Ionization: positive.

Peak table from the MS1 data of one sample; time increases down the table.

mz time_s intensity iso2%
193.926 1087 1.6e1 -
510.740 1087 1.1e1 -
108.965 1087 1.0e1 -
288.902 1088 2.1e1 -
260.891 1088 2.0e1 -
117.964 1088 1.8e1 -
137.968 1088 8.1e0 -
107.074 1088 5.1e0 -
265.891 1089 5.1e0 -
107.961 1089 4.1e0 -
318.801 1089 3.0e1 -
100.014 1089 8.9e0 -
248.874 1090 1.7e1 -
160.972 1090 8.1e0 -
239.901 1090 4.1e0 -
218.873 1090 1.1e1 -
102.013 1090 8.1e0 -
127.464 1090 7.1e0 -
141.003 1091 1.2e1 -
147.977 1091 2.9e1 -
169.989 1092 1.5e1 -
183.989 1092 1.3e1 -
305.912 1092 2.0e1 -
118.944 1092 5.1e0 -
276.903 1093 2.6e1 -
135.957 1093 8.1e0 -
147.973 1093 1.7e1 -
364.798 1093 1.0e1 -
133.935 1094 4.1e0 -
166.455 1094 4.1e0 -
299.918 1095 9.6e0 -
235.883 1095 1.3e1 -
141.009 1095 1.0e1 -
102.096 1096 1.7e1 -
112.973 1096 6.9e0 -
115.969 1096 1.9e1 -
303.893 1097 2.1e1 -
108.972 1097 5.5e0 -
101.978 1097 4.1e0 -
145.967 1097 2.0e1 -
101.969 1097 9.1e0 -
138.982 1097 6.3e0 -
125.963 1098 5.1e0 -
318.804 1098 1.9e1 -
512.827 1098 1.1e1 -
143.970 1099 4.2e1 -
363.798 1099 2.2e1 -
193.935 1099 1.7e1 -
102.095 1099 1.4e1 -
110.524 1099 7.1e0 -
135.947 1100 1.5e1 -
409.809 1100 1.0e1 -
243.908 1100 4.1e0 -
213.902 1100 4.1e0 -
111.023 1101 1.3e1 -
117.940 1103 1.9e1 -
235.879 1103 1.0e1 -
300.900 1103 8.1e0 -
107.077 1103 4.1e0 -
107.074 1104 8.8e0 -
143.967 1105 4.2e1 -
137.972 1105 9.1e0 -
262.869 1106 1.5e1 -
141.003 1106 1.1e1 -
202.021 1106 5.1e0 -
145.941 1107 3.6e1 -
159.975 1107 3.6e1 -
108.965 1107 8.0e0 -
254.868 1107 6.1e0 -
263.876 1108 2.9e1 -
245.877 1108 5.1e0 -
100.937 1108 1.4e1 -
118.951 1109 3.1e1 -
111.974 1109 1.7e1 -
129.960 1109 4.1e0 -
185.993 1110 2.2e1 -
160.996 1110 1.8e1 -
133.936 1110 4.1e0 -
144.959 1110 7.5e0 -
103.960 1111 4.1e0 -
140.969 1111 1.0e1 -
139.970 1112 4.4e1 -
126.978 1112 4.1e0 -
145.966 1113 1.5e1 -
156.971 1113 6.1e0 -
119.946 1113 4.1e0 -
143.966 1114 4.4e1 -
130.972 1114 4.3e1 -
156.018 1114 1.2e1 -
101.969 1114 7.7e0 -
290.901 1114 7.1e0 -
100.510 1114 4.1e0 -
138.985 1114 6.1e0 -
107.957 1115 1.1e1 -
117.943 1115 2.5e1 -
145.961 1115 2.4e1 -
139.033 1115 4.1e0 -
160.990 1117 1.6e1 -
102.097 1117 1.6e1 -
287.901 1117 1.2e1 -
117.940 1118 2.3e1 -
111.032 1118 7.1e0 -
201.013 1119 2.1e1 -
155.005 1119 3.3e1 -
137.970 1119 6.1e0 -
258.895 1120 2.8e1 -
408.805 1120 1.4e1 -
145.930 1120 1.7e1 -
177.997 1120 5.1e0 -
161.989 1120 5.1e0 -
130.975 1121 2.8e1 -
263.878 1121 1.9e1 -
160.996 1121 1.2e1 -
115.971 1121 9.1e0 -
156.015 1121 9.1e0 -
244.896 1121 5.3e0 -
276.902 1123 9.1e0 -
117.944 1124 2.3e1 -
100.937 1124 2.0e1 -
159.969 1124 1.6e1 -
143.962 1125 2.8e1 -
135.950 1125 2.8e1 -
241.900 1125 1.4e1 -
112.961 1125 9.1e0 -
101.971 1125 5.1e0 -
146.945 1126 2.1e1 -
185.994 1126 1.8e1 -
202.018 1126 5.1e0 -
220.049 1126 8.1e0 -
235.876 1127 4.1e0 -
149.954 1128 6.1e0 -
159.976 1128 1.6e1 -
107.079 1128 4.1e0 -
246.869 1129 2.0e1 -
114.969 1129 1.2e1 -
115.976 1129 8.1e0 -
178.002 1130 6.1e0 -
106.994 1130 5.1e0 -
303.907 1132 7.2e0 -
136.948 1132 6.0e0 -
155.007 1133 3.2e1 -
160.999 1133 2.0e1 -
111.969 1133 6.1e0 -
305.925 1133 6.1e0 -
107.079 1133 5.7e0 -
235.883 1134 7.1e0 -
363.816 1134 7.1e0 -
128.959 1134 2.9e1 -
112.968 1134 5.5e0 -
117.940 1135 3.4e1 -
160.993 1136 1.8e1 -
139.028 1136 9.1e0 -
155.011 1137 2.3e1 -
263.876 1137 1.7e1 -
178.005 1137 6.1e0 -
185.992 1138 1.8e1 -
142.969 1138 3.3e1 -
156.976 1139 4.1e0 -
111.031 1140 6.1e0 -
115.989 1141 4.1e0 -
160.997 1142 2.0e1 -
105.965 1142 4.1e0 -
158.971 1143 3.9e1 -
156.017 1143 7.1e0 -
102.951 1143 4.1e0 -
258.899 1143 1.8e1 -
146.950 1143 1.2e1 -
470.819 1143 4.1e0 -
163.950 1144 1.5e1 -
107.958 1144 1.6e1 -
128.955 1145 2.3e1 -
100.938 1146 1.5e1 -
241.893 1146 1.5e1 -
143.964 1146 3.6e1 -
130.973 1146 2.5e1 -
246.872 1146 1.5e1 -
220.042 1146 8.1e0 -
116.954 1147 6.1e0 -
195.925 1148 9.1e0 -
105.944 1148 4.1e0 -
158.969 1149 4.1e1 -
145.940 1149 3.8e1 -
107.076 1149 6.1e0 -
128.957 1150 2.9e1 -
408.795 1150 9.7e0 -
159.971 1150 9.6e0 -
130.978 1151 1.9e1 -
107.957 1152 1.2e1 -
131.938 1153 4.1e0 -
182.969 1153 7.9e0 -
139.969 1154 2.1e1 -
102.101 1154 7.1e0 -
116.961 1155 5.1e0 -
145.941 1156 3.1e1 -
155.011 1157 2.5e1 -
128.952 1157 2.0e1 -
159.966 1157 7.1e0 -
145.935 1157 3.0e1 -
140.996 1157 5.1e0 -
185.990 1158 1.6e1 -
